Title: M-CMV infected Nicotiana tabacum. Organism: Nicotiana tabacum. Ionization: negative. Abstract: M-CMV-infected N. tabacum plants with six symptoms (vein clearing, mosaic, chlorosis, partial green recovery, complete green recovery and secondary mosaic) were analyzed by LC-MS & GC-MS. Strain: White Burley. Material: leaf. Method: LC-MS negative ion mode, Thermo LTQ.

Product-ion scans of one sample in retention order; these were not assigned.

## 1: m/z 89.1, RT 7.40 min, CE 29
87.8, 5%; 88.8, 100%

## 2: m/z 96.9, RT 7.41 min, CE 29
52.8, 4%; 96.7, 100%

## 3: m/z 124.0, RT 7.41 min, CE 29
61.6, 100%; 79.6, 44%; 91.9, 3%; 104.0, 3%; 104.9, 10%; 123.9, 59%

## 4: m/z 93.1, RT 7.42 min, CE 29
60.9, 1%; 92.8, 100%

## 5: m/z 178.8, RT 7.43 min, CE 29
88.7, 19%; 112.8, 3%; 118.4, 4%; 119.0, 13%; 130.8, 5%; 132.8, 4%; 134.3, 31%; 134.9, 100%; 142.8, 19%; 150.0, 3%; 160.0, 5%; 160.9, 31%

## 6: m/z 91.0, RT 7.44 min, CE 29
71.9, 1%; 90.8, 100%

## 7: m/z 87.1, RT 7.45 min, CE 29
85.8, 5%; 86.8, 100%

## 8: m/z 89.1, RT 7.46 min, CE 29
71.0, 1%; 88.8, 100%

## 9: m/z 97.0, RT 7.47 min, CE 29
52.7, 3%; 96.7, 100%

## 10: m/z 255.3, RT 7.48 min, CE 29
103.2, 4%; 193.2, 13%; 211.0, 24%; 212.0, 3%; 223.0, 13%; 237.3, 37%; 238.0, 3%; 241.0, 27%; 241.9, 30%; 243.0, 32%; 255.1, 100%

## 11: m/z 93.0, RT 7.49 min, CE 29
58.9, 1%; 60.0, 1%; 72.9, 1%; 92.8, 100%

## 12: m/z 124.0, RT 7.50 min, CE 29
61.7, 100%; 79.1, 20%; 79.8, 56%; 103.6, 4%; 104.9, 13%; 105.8, 3%; 123.8, 72%
